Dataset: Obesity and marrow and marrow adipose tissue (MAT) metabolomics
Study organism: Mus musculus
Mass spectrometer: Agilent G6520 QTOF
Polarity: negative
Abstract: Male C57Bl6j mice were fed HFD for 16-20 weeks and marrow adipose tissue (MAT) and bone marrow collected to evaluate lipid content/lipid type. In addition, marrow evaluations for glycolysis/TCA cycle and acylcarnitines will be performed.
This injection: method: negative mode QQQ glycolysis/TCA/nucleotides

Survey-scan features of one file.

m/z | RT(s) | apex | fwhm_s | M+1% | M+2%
523.261 | 112 | 4.7e3 | 13 | 29 | -
357.190 | 112 | 4.1e3 | 12 | - | -
685.327 | 112 | 3.9e3 | 19 | 41 | -
473.241 | 112 | 3.8e3 | 10 | - | -
649.302 | 112 | 3.7e3 | 14 | - | -
765.352 | 112 | 3.7e3 | 17 | 39 | -
771.377 | 112 | 3.5e3 | 19 | - | -
679.346 | 112 | 3.4e3 | 15 | 37 | 94
551.274 | 112 | 3.4e3 | 10 | - | -
371.071 | 112 | 3.3e3 | 13 | - | -
591.286 | 112 | 3.3e3 | 10 | - | -
711.353 | 112 | 3.3e3 | 19 | 45 | -
769.388 | 112 | 3.2e3 | 9 | 43 | -
223.030 | 112 | 3.1e3 | 15 | - | -
387.181 | 112 | 3.1e3 | 9 | - | -
593.287 | 112 | 2.9e3 | 7 | - | -
444.241 | 112 | 2.9e3 | 23 | - | -
345.161 | 112 | 2.8e3 | 14 | - | -
667.322 | 112 | 2.8e3 | 19 | - | -
821.386 | 112 | 2.5e3 | 16 | - | -
725.354 | 112 | 2.4e3 | 15 | - | -
692.318 | 112 | 2.4e3 | 13 | - | -
560.266 | 112 | 2.3e3 | 14 | - | -
721.347 | 112 | 2.3e3 | 11 | - | -
116.909 | 112 | 2.2e3 | 13 | - | -
153.092 | 112 | 2.1e3 | 12 | - | -
843.416 | 112 | 2.1e3 | 18 | 58 | -
365.157 | 112 | 2.0e3 | 11 | - | -
576.269 | 112 | 2.0e3 | 7 | - | -
644.308 | 112 | 2.0e3 | 24 | - | -
446.233 | 112 | 1.9e3 | 10 | - | -
809.401 | 112 | 1.9e3 | 15 | - | -
813.405 | 112 | 1.8e3 | 12 | - | -
217.110 | 112 | 1.8e3 | 13 | - | -
447.227 | 113 | 8.1e3 | 14 | 28 | 58
493.237 | 113 | 7.6e3 | 16 | - | -
113.062 | 113 | 7.0e3 | 14 | - | -
581.289 | 113 | 6.8e3 | 18 | 34 | -
565.288 | 113 | 6.2e3 | 15 | 28 | -
731.341 | 113 | 6.1e3 | 21 | 38 | 71
539.255 | 113 | 5.8e3 | 9 | 31 | -
471.214 | 113 | 5.5e3 | 13 | - | -
603.274 | 113 | 4.9e3 | 28 | - | -
453.196 | 113 | 4.8e3 | 27 | - | -
477.238 | 113 | 4.8e3 | 14 | 29 | -
549.285 | 113 | 4.4e3 | 17 | 31 | -
587.279 | 113 | 4.3e3 | 6 | 42 | 81
475.251 | 113 | 4.3e3 | 9 | - | -
509.248 | 113 | 4.1e3 | 11 | 30 | -
669.320 | 113 | 4.0e3 | 22 | 36 | -
76.971 | 113 | 4.0e3 | 14 | - | -
653.325 | 113 | 3.9e3 | 16 | - | -
241.114 | 113 | 3.7e3 | 13 | - | -
647.300 | 113 | 3.6e3 | 13 | - | -
317.166 | 113 | 3.6e3 | 11 | - | -
695.355 | 113 | 3.3e3 | 7 | 48 | -
421.202 | 113 | 3.2e3 | 18 | - | -
413.190 | 113 | 3.2e3 | 10 | - | -
533.261 | 113 | 3.1e3 | 14 | - | -
329.161 | 113 | 3.1e3 | 12 | - | -
535.257 | 113 | 3.1e3 | 17 | - | -
753.382 | 113 | 3.0e3 | 23 | - | -
393.201 | 113 | 2.9e3 | 9 | - | -
211.102 | 113 | 2.8e3 | 12 | - | -
185.085 | 113 | 2.8e3 | 8 | - | -
325.169 | 113 | 2.8e3 | 11 | - | -
395.161 | 113 | 2.7e3 | 25 | - | -
385.177 | 113 | 2.6e3 | 10 | - | -
542.256 | 113 | 2.3e3 | 24 | - | -
129.058 | 113 | 2.1e3 | 13 | - | -
632.291 | 113 | 2.0e3 | 17 | - | -
825.403 | 113 | 1.8e3 | 16 | - | -
95.051 | 113 | 1.8e3 | 13 | - | -
108.998 | 114 | 2.8e4 | 14 | 7 | 4
373.189 | 114 | 6.6e3 | 11 | 27 | 61
675.314 | 114 | 5.8e3 | 27 | - | -
431.223 | 114 | 5.4e3 | 12 | - | -
491.257 | 114 | 5.1e3 | 15 | - | -
595.291 | 114 | 4.7e3 | 17 | - | -
571.259 | 114 | 4.7e3 | 28 | - | -
607.307 | 114 | 3.3e3 | 6 | - | -
695.347 | 114 | 3.2e3 | 14 | - | -
169.088 | 114 | 3.1e3 | 14 | - | -
331.169 | 114 | 2.8e3 | 8 | - | -
393.196 | 114 | 2.7e3 | 11 | - | -
269.141 | 114 | 2.6e3 | 12 | - | -
239.066 | 114 | 2.6e3 | 15 | - | -
341.182 | 114 | 2.6e3 | 6 | - | -
118.906 | 114 | 2.6e3 | 12 | - | -
369.162 | 114 | 2.2e3 | 8 | - | -
642.307 | 114 | 2.1e3 | 21 | - | -
195.105 | 114 | 2.0e3 | 12 | - | -
361.179 | 114 | 1.8e3 | 9 | - | -
311.144 | 114 | 1.8e3 | 7 | - | -
389.186 | 115 | 1.0e4 | 13 | 24 | -
155.073 | 115 | 6.1e3 | 14 | - | -
521.259 | 115 | 6.0e3 | 16 | 29 | -
433.225 | 115 | 4.6e3 | 6 | - | -
443.191 | 115 | 4.4e3 | 6 | - | -
451.218 | 115 | 4.2e3 | 14 | - | -
417.215 | 115 | 4.1e3 | 6 | - | -
635.320 | 115 | 4.0e3 | 5 | - | -
409.185 | 115 | 3.9e3 | 10 | - | -
403.198 | 115 | 3.7e3 | 16 | - | -
544.243 | 115 | 3.3e3 | 18 | - | -
411.180 | 115 | 3.3e3 | 9 | - | -
355.169 | 115 | 3.0e3 | 12 | - | -
803.384 | 115 | 3.0e3 | 28 | - | -
139.078 | 115 | 2.8e3 | 12 | - | -
271.123 | 115 | 2.7e3 | 14 | - | -
255.126 | 115 | 2.5e3 | 13 | - | -
90.987 | 115 | 2.5e3 | 12 | - | -
315.156 | 115 | 2.5e3 | 7 | - | -
125.098 | 115 | 2.5e3 | 13 | - | -
600.282 | 115 | 2.3e3 | 24 | - | -
725.351 | 115 | 2.3e3 | 6 | - | -
111.047 | 115 | 2.3e3 | 14 | - | -
257.138 | 115 | 2.2e3 | 11 | - | -
379.164 | 115 | 2.2e3 | 8 | - | -
273.137 | 115 | 2.1e3 | 12 | - | -
751.365 | 115 | 2.1e3 | 14 | - | -
87.010 | 115 | 2.1e3 | 13 | - | -
576.258 | 115 | 2.0e3 | 7 | - | -
167.073 | 115 | 1.8e3 | 12 | - | -
227.128 | 115 | 1.8e3 | 11 | - | -
463.224 | 116 | 7.0e3 | 9 | 31 | 63
391.198 | 116 | 5.1e3 | 13 | - | -
577.273 | 116 | 4.5e3 | 9 | - | -
519.241 | 116 | 4.3e3 | 5 | - | -
563.284 | 116 | 4.1e3 | 17 | - | -
297.052 | 116 | 3.6e3 | 14 | - | -
705.328 | 116 | 3.5e3 | 15 | - | -
185.088 | 116 | 3.5e3 | 4 | - | -
645.301 | 116 | 3.5e3 | 14 | - | -
435.223 | 116 | 3.4e3 | 16 | - | -
225.116 | 116 | 3.1e3 | 11 | - | -
347.175 | 116 | 2.9e3 | 13 | - | -
359.185 | 116 | 2.7e3 | 15 | - | -
137.062 | 116 | 2.5e3 | 12 | - | -
165.044 | 116 | 2.3e3 | 14 | - | -
337.150 | 116 | 2.2e3 | 10 | - | -
498.224 | 116 | 1.8e3 | 8 | - | -
123.014 | 117 | 9.8e3 | 11 | - | -
243.127 | 117 | 2.3e3 | 12 | - | -
574.256 | 117 | 2.1e3 | 5 | - | -
407.194 | 118 | 4.0e3 | 26 | - | -
617.274 | 122 | 1.1e4 | 26 | 34 | 53
557.248 | 122 | 9.1e3 | 26 | - | -
485.216 | 122 | 9.0e3 | 26 | - | -
427.178 | 122 | 8.5e3 | 24 | 21 | -
425.169 | 122 | 7.8e3 | 24 | 22 | -
527.244 | 122 | 5.6e3 | 9 | - | -
471.208 | 122 | 5.1e3 | 6 | - | -
381.142 | 122 | 3.9e3 | 8 | - | -
749.350 | 122 | 3.6e3 | 29 | - | -
367.146 | 122 | 3.5e3 | 15 | - | -
547.248 | 122 | 3.4e3 | 8 | - | -
437.188 | 122 | 2.3e3 | 14 | - | -
257.927 | 122 | 2.1e3 | 16 | - | -
542.250 | 122 | 1.9e3 | 6 | - | -
268.803 | 122 | 1.8e3 | 8 | - | -
501.215 | 123 | 1.4e4 | 13 | 27 | -
499.210 | 123 | 1.1e4 | 21 | 28 | -
559.252 | 123 | 1.0e4 | 26 | 31 | 58
691.310 | 123 | 8.5e3 | 24 | 30 | 44
487.219 | 123 | 6.4e3 | 8 | - | -
689.319 | 123 | 5.5e3 | 25 | 43 | -
513.227 | 123 | 4.7e3 | 10 | - | -
369.143 | 123 | 4.2e3 | 4 | 29 | -
693.320 | 123 | 4.0e3 | 24 | 36 | -
521.240 | 123 | 3.9e3 | 11 | 25 | -
629.283 | 123 | 3.9e3 | 8 | - | -
677.311 | 123 | 3.5e3 | 17 | - | -
486.232 | 123 | 3.0e3 | 14 | - | -
332.920 | 123 | 2.7e3 | 11 | - | -
504.221 | 123 | 2.5e3 | 6 | - | -
325.022 | 123 | 2.3e3 | 9 | - | -
484.226 | 123 | 2.2e3 | 7 | - | -
676.318 | 123 | 2.2e3 | 25 | - | -
516.225 | 123 | 2.0e3 | 8 | - | -
573.248 | 124 | 8.8e3 | 26 | 31 | -
631.284 | 124 | 7.6e3 | 25 | 35 | -
429.188 | 124 | 7.3e3 | 10 | 24 | 63
441.179 | 124 | 6.0e3 | 7 | 25 | -
383.149 | 124 | 4.3e3 | 14 | - | -
355.149 | 124 | 3.7e3 | 9 | 31 | 65
415.175 | 124 | 3.7e3 | 7 | - | -
500.226 | 124 | 2.6e3 | 24 | - | -
311.128 | 124 | 2.4e3 | 7 | - | -
518.224 | 124 | 2.3e3 | 10 | - | -
283.100 | 124 | 2.3e3 | 9 | - | -
620.293 | 124 | 2.0e3 | 26 | - | -
449.218 | 124 | 1.9e3 | 4 | - | -
92.929 | 124 | 1.8e3 | 6 | - | -
371.152 | 125 | 7.5e3 | 10 | - | -
558.252 | 125 | 2.7e3 | 13 | - | -
353.142 | 125 | 2.4e3 | 7 | - | -
247.044 | 126 | 3.0e4 | 11 | 14 | 43
503.218 | 126 | 9.0e3 | 8 | - | -
443.181 | 126 | 7.7e3 | 11 | - | -
470.257 | 126 | 3.5e3 | 7 | - | -
315.116 | 126 | 3.5e3 | 10 | - | -
489.220 | 126 | 3.4e3 | 7 | - | -
372.146 | 126 | 3.1e3 | 10 | - | -
634.292 | 126 | 2.5e3 | 24 | - | -
607.269 | 126 | 2.3e3 | 6 | - | -
516.231 | 126 | 2.2e3 | 7 | - | -
194.909 | 126 | 2.1e3 | 15 | - | -
648.285 | 126 | 2.0e3 | 7 | - | -
766.351 | 126 | 1.8e3 | 12 | - | -
621.323 | 127 | 4.1e4 | 10 | 39 | 41
575.251 | 127 | 1.2e4 | 13 | 31 | 60
515.219 | 127 | 7.1e3 | 10 | - | -
330.922 | 127 | 5.6e3 | 12 | 30 | -
329.110 | 127 | 4.8e3 | 6 | - | -
399.155 | 127 | 3.8e3 | 9 | - | -
341.131 | 127 | 2.1e3 | 7 | - | -
484.232 | 127 | 2.0e3 | 4 | - | -
195.047 | 127 | 1.9e3 | 10 | - | -
358.158 | 127 | 1.8e3 | 10 | - | -
585.344 | 128 | 2.7e4 | 19 | 34 | 12
134.896 | 128 | 2.6e4 | 11 | 13 | 36
116.930 | 128 | 2.3e4 | 9 | 13 | -
261.060 | 128 | 7.1e3 | 11 | 16 | 38
389.149 | 128 | 4.7e3 | 7 | - | -
331.112 | 128 | 3.4e3 | 7 | - | -
274.056 | 128 | 3.0e3 | 10 | - | -
695.330 | 128 | 1.9e3 | 13 | - | -
374.146 | 128 | 1.8e3 | 7 | - | -
387.149 | 129 | 1.2e4 | 9 | - | -
461.187 | 129 | 1.1e4 | 10 | 27 | -
445.190 | 129 | 1.0e4 | 10 | 24 | -
633.289 | 129 | 8.1e3 | 25 | - | -
589.253 | 129 | 6.4e3 | 9 | 29 | -
459.188 | 129 | 6.3e3 | 8 | 27 | -
457.188 | 129 | 6.1e3 | 11 | - | -
401.162 | 129 | 5.9e3 | 9 | - | -
705.320 | 129 | 5.3e3 | 13 | 37 | 106
635.290 | 129 | 5.0e3 | 10 | 41 | -
765.347 | 129 | 4.9e3 | 12 | - | -
447.195 | 129 | 4.7e3 | 9 | 26 | -
327.121 | 129 | 4.5e3 | 10 | - | -
763.356 | 129 | 4.2e3 | 28 | 33 | -
388.145 | 129 | 4.2e3 | 10 | - | -
343.121 | 129 | 3.5e3 | 9 | - | -
645.292 | 129 | 3.4e3 | 12 | - | -
703.320 | 129 | 3.3e3 | 9 | - | -
563.254 | 129 | 2.9e3 | 12 | 32 | -
955.976 | 129 | 2.9e3 | 11 | - | -
549.244 | 129 | 2.5e3 | 12 | - | -
160.913 | 129 | 2.2e3 | 9 | - | -
535.225 | 130 | 1.0e4 | 5 | 25 | -
519.224 | 130 | 9.9e3 | 11 | 25 | -
649.288 | 130 | 9.3e3 | 11 | 34 | 72
593.262 | 130 | 7.9e3 | 8 | 26 | -
591.253 | 130 | 7.7e3 | 11 | - | -
647.284 | 130 | 7.0e3 | 10 | - | -
533.226 | 130 | 6.5e3 | 12 | 26 | -
609.266 | 130 | 6.2e3 | 6 | 26 | -
723.327 | 130 | 6.1e3 | 6 | 37 | 66
475.197 | 130 | 6.0e3 | 6 | - | -
463.194 | 130 | 5.6e3 | 5 | - | -
531.231 | 130 | 5.4e3 | 12 | - | -
665.296 | 130 | 5.2e3 | 6 | 21 | 94
605.265 | 130 | 5.1e3 | 12 | - | -
403.171 | 130 | 5.1e3 | 11 | 26 | -
607.264 | 130 | 4.9e3 | 7 | - | -
721.321 | 130 | 4.6e3 | 9 | 36 | -
419.173 | 130 | 4.2e3 | 7 | - | -
683.304 | 130 | 3.8e3 | 5 | - | -
595.283 | 130 | 3.6e3 | 12 | - | -
579.265 | 130 | 3.5e3 | 7 | - | -
779.354 | 130 | 3.5e3 | 12 | 39 | -
781.363 | 130 | 3.4e3 | 7 | 45 | -
551.245 | 130 | 3.4e3 | 10 | - | -
797.365 | 130 | 3.1e3 | 6 | - | -
735.345 | 130 | 3.0e3 | 10 | - | -
679.309 | 130 | 2.9e3 | 10 | 38 | 92
719.332 | 130 | 2.8e3 | 13 | - | -
479.214 | 130 | 2.6e3 | 10 | - | -
777.362 | 130 | 2.5e3 | 13 | - | -
737.340 | 130 | 2.4e3 | 10 | - | -
837.391 | 130 | 2.4e3 | 14 | - | -
711.342 | 130 | 2.4e3 | 12 | - | -
405.178 | 130 | 2.4e3 | 9 | - | -
795.360 | 130 | 2.3e3 | 6 | - | -
757.353 | 130 | 2.2e3 | 7 | - | -
799.375 | 130 | 2.1e3 | 7 | - | -
495.232 | 130 | 2.0e3 | 7 | - | -
821.383 | 130 | 2.0e3 | 12 | 52 | -
835.390 | 130 | 1.9e3 | 9 | - | -
729.365 | 130 | 1.8e3 | 6 | - | -
853.394 | 130 | 1.8e3 | 7 | - | -
709.334 | 131 | 2.8e3 | 15 | 51 | -
739.338 | 131 | 2.6e3 | 8 | - | -
766.545 | 131 | 2.5e3 | 7 | 63 | -
783.373 | 131 | 1.8e3 | 10 | - | -
197.810 | 132 | 6.8e3 | 22 | - | -
195.813 | 132 | 5.6e3 | 22 | - | -
199.807 | 132 | 4.1e3 | 9 | - | -
162.841 | 132 | 2.2e3 | 61 | - | -
169.836 | 132 | 2.1e3 | 8 | - | -
744.958 | 132 | 1.8e3 | 6 | - | -
132.869 | 133 | 2.3e3 | 9 | - | -
160.844 | 133 | 2.2e3 | 18 | - | -
430.977 | 133 | 2.1e3 | 11 | - | -
380.980 | 134 | 3.2e3 | 15 | - | -
444.977 | 134 | 2.1e3 | 13 | - | -
487.286 | 135 | 5.4e3 | 7 | 30 | 71
330.980 | 135 | 3.2e3 | 21 | - | -
473.281 | 135 | 3.0e3 | 7 | - | -
134.866 | 135 | 2.5e3 | 7 | - | -
394.979 | 135 | 1.9e3 | 8 | - | -
501.277 | 136 | 2.0e3 | 5 | - | -
461.272 | 137 | 2.7e3 | 25 | - | -
421.230 | 138 | 3.6e4 | 7 | 21 | 9
500.281 | 138 | 1.9e3 | 7 | - | -
307.198 | 140 | 1.9e3 | 7 | - | -
293.182 | 142 | 4.4e3 | 7 | 18 | -
885.555 | 143 | 2.0e3 | 8 | 59 | -
339.202 | 144 | 1.8e3 | 15 | 37 | -
265.150 | 146 | 5.9e3 | 8 | - | -
325.188 | 147 | 6.9e3 | 9 | 25 | -
311.171 | 148 | 6.1e3 | 10 | 28 | -
311.298 | 148 | 2.7e3 | 10 | 28 | -
283.072 | 148 | 2.1e3 | 8 | 25 | -
297.156 | 152 | 2.8e3 | 10 | 21 | -
297.278 | 152 | 1.8e3 | 6 | - | -
248.975 | 153 | 9.3e4 | 35 | 3 | -
283.267 | 154 | 1.6e5 | 9 | 19 | 3
285.101 | 155 | 2.1e3 | 33 | - | -
281.251 | 156 | 7.3e3 | 11 | 24 | -
269.251 | 158 | 7.4e3 | 11 | 19 | -
255.236 | 160 | 8.8e4 | 11 | 18 | 3
297.251 | 160 | 2.9e3 | 4 | - | -
517.273 | 160 | 1.8e3 | 12 | - | -
168.991 | 163 | 2.0e4 | 11 | 4 | -
251.098 | 163 | 9.3e3 | 10 | 15 | -
212.981 | 163 | 1.8e3 | 11 | - | -
253.220 | 164 | 2.3e3 | 14 | 26 | -
649.326 | 165 | 1.8e3 | 18 | - | -
345.094 | 165 | 1.8e3 | 29 | - | -
241.220 | 166 | 5.4e3 | 14 | 17 | -
299.205 | 166 | 2.0e3 | 36 | - | -
607.304 | 167 | 2.3e3 | 29 | - | -
665.339 | 167 | 2.2e3 | 24 | 47 | -
227.204 | 169 | 1.1e4 | 12 | 18 | -
533.266 | 169 | 2.6e3 | 27 | 37 | -
489.267 | 170 | 2.1e3 | 19 | - | -
635.336 | 170 | 1.8e3 | 38 | - | -
591.304 | 171 | 2.6e3 | 28 | - | -
577.295 | 171 | 1.9e3 | 17 | - | -
561.289 | 171 | 1.8e3 | 38 | - | -
547.279 | 172 | 1.8e3 | 40 | - | -
501.265 | 173 | 2.2e3 | 73 | - | -
593.298 | 173 | 2.2e3 | 30 | 39 | -
517.271 | 174 | 2.3e3 | 47 | 38 | -
461.239 | 175 | 2.7e3 | 11 | - | -
503.267 | 177 | 2.5e3 | 43 | - | -
403.200 | 178 | 8.5e3 | 15 | - | -
531.277 | 178 | 1.9e3 | 41 | - | -
477.238 | 179 | 7.7e3 | 19 | 29 | -
625.313 | 179 | 2.1e3 | 24 | - | -
405.201 | 179 | 2.1e3 | 12 | - | -
609.308 | 179 | 1.8e3 | 16 | - | -
551.273 | 180 | 4.2e3 | 22 | - | -
507.250 | 180 | 2.5e3 | 19 | 30 | -
389.187 | 180 | 2.5e3 | 24 | - | -
387.193 | 180 | 2.4e3 | 7 | - | -
445.222 | 180 | 2.1e3 | 13 | - | -
463.226 | 181 | 2.2e3 | 14 | 34 | 48
404.204 | 181 | 1.9e3 | 18 | - | -
199.172 | 182 | 6.3e3 | 12 | 16 | -
535.275 | 182 | 2.8e3 | 15 | - | -
433.215 | 182 | 2.2e3 | 16 | - | -
347.140 | 183 | 4.4e3 | 14 | - | -
461.245 | 183 | 4.4e3 | 19 | 29 | -
421.194 | 183 | 2.9e3 | 11 | - | -
521.264 | 183 | 2.2e3 | 28 | 39 | -
405.196 | 183 | 2.1e3 | 10 | - | -
208.073 | 184 | 2.5e3 | 429 | - | -
349.154 | 184 | 2.4e3 | 13 | - | -
387.200 | 184 | 2.3e3 | 6 | - | -
447.228 | 185 | 3.1e3 | 29 | 35 | 36
299.202 | 186 | 2.1e3 | 23 | - | -
463.235 | 186 | 2.0e3 | 45 | 32 | -
493.234 | 187 | 3.4e3 | 23 | 28 | 50
567.272 | 187 | 2.2e3 | 23 | 34 | -
519.271 | 187 | 2.2e3 | 5 | 39 | -
445.228 | 188 | 2.1e3 | 39 | - | -
491.253 | 188 | 2.1e3 | 20 | 36 | -
459.227 | 188 | 2.0e3 | 30 | - | -
293.179 | 189 | 2.2e3 | 21 | 25 | -
153.024 | 189 | 1.9e3 | 11 | - | -
373.189 | 190 | 2.9e3 | 21 | - | -
475.239 | 190 | 1.9e3 | 24 | - | -
263.056 | 190 | 1.8e3 | 10 | - | -
419.198 | 191 | 5.1e3 | 24 | - | -
345.158 | 191 | 4.4e3 | 20 | - | -
285.103 | 191 | 2.1e3 | 31 | - | -
